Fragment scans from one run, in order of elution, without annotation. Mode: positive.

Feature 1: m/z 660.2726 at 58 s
<10%:
115.0396,133.0509,211.0626,228.1267
>10%:
97.0276,200.1272,218.1391,246.1339,264.1455,378.1754

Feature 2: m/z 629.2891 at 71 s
>10%:
143.0801,143.1284,171.0771,181.0955,297.1294,331.1615,429.2498,501.2275,502.2379,579.2349

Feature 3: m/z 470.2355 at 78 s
>10%:
86.0610,112.0508,147.0770,152.0575,171.0778,268.1344,313.1564,427.2419,455.2366,456.2278

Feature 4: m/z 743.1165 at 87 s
<10%:
122.0939,160.0462,472.5762,485.0865,492.5902,495.0280,626.4279
>10%:
105.0703,622.0308,623.0335

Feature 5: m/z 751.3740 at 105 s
>10%:
129.0517,136.0602,226.1180,226.1643,303.1755,380.1532,469.2661,579.2749,749.8082,751.3685

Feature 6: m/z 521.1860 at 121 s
>10%:
145.0613,174.0510,187.1088,236.1414,261.0607,284.1209,334.1447,395.0746,399.4062,450.1589

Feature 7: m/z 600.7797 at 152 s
>10%:
86.0960,129.1016,171.0777,173.0927,284.1601,286.1429,341.1788,460.2603,541.2214,542.2258

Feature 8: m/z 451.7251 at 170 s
>10%:
86.0950,120.0805,136.0752,173.1316,201.1235,202.1285,300.1937,357.1531,397.2489,436.6960

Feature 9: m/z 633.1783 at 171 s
<10%:
86.0949,129.1048,284.1227,303.0875,304.0926,325.0687,332.1045,483.1106
>10%:
331.1008,633.1797

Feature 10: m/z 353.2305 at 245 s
<10%:
95.0839,138.0242,159.0838,227.0141,235.8626,247.0315,311.1285
>10%:
154.0305,259.9901,353.2284

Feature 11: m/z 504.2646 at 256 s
<10%:
104.9949,218.9178,308.2640,361.9439,385.8506,424.2459,486.2613,501.3359
>10%:
468.2362,504.2621

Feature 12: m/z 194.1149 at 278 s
<10%:
105.0734,108.0534,113.9658,119.0842,121.0643,134.9374,176.0773
>10%:
107.0499,135.0443,188.9215

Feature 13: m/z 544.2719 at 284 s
<10%:
140.0655,254.9064,261.0000,429.7767,432.8166,451.2469,542.3514
>10%:
90.9751,194.9287,544.2642

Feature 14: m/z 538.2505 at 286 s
<10%:
121.0949,171.0756,387.0252,471.0689,482.0675,504.2357,535.7974
>10%:
502.2359,520.2358,538.2531

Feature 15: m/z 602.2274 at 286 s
<10%:
264.9251,301.9753,417.9007
>10%:
137.1002,280.9139,398.7143,446.2336,484.2762,544.2733,545.2750

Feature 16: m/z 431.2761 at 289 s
>10%:
152.9578,158.9634,166.9426,209.1172,254.2107,301.1217,327.2264,404.9904,429.2572,431.2801

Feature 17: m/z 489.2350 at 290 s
>10%:
80.9475,429.2290,431.2823,445.2267,447.2385,451.2376,453.2625,454.2698,463.2348,465.2549

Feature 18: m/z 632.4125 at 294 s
<10%:
374.2757,432.2833,466.2583,483.2633
>10%:
355.2640,356.2667,373.2729,431.2775,447.2430,465.2532

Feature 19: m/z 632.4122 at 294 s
<10%:
374.2816,448.2469,466.2566,483.2632
>10%:
355.2636,356.2678,373.2743,431.2775,447.2360,465.2539

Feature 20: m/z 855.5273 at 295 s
<10%:
129.1013,197.1314,245.0761,453.2627,651.3558
>10%:
431.2767,447.2484,451.1747,465.2495,855.5220

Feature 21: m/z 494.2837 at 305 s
<10%:
143.1055,405.2342
>10%:
111.0460,121.1017,164.0860,273.1629,390.2339,447.2037,447.2354,494.2890

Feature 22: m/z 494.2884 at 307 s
<10%:
158.9643,181.0688,215.0660,218.8219,294.1031,350.9735,367.9788
>10%:
149.1366,342.8837,494.2859

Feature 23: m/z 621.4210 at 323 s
>10%:
289.9395,393.9748,415.9713,455.9899,457.9814,475.9883,477.9882,540.0056,541.0144,558.0167

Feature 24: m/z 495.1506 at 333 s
<10%:
84.9113,219.9143,264.9387,277.0789,354.8938,365.0919,489.1760
>10%:
83.0604,437.1941,438.1915

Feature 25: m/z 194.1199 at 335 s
<10%:
95.0482,113.9408,124.9641,136.0421,136.9287,147.0586,180.9108
>10%:
79.0535,107.0481,135.0437

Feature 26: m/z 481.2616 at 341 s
<10%:
173.0562,225.1051,291.0092,305.2191
>10%:
140.0704,149.1349,287.1301,435.1660,435.2487,453.2608

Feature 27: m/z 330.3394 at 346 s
>10%:
100.1203,106.0857,131.0085,132.9557,147.0495,194.9351,255.1328,264.2756,272.1071,312.3262

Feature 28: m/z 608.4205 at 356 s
<10%:
339.2707,403.2649,412.2740,421.2845,432.2530
>10%:
357.2791,358.2838,431.2497,449.2574,467.2670

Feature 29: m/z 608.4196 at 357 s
<10%:
215.1803,247.1709,359.2838,412.2737,450.2615
>10%:
357.2784,358.2843,431.2508,449.2564,467.2729

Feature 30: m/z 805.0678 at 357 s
<10%:
434.2950
>10%:
415.2820,416.2853,433.2926

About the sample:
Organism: Cutibacterium acnes
MS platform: maXis
Preparation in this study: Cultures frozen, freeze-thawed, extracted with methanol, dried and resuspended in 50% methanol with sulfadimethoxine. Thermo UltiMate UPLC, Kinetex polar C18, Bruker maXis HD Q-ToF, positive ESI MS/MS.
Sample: strain: Propionibacterium acnes HL002PA1; medium: fecal culture medium with bile salts; material: bacterial culture; extract: methanol; time: 72 h anaerobic incubation; method: polar C18 reverse phase, positive ESI, maXis Q-ToF
Study: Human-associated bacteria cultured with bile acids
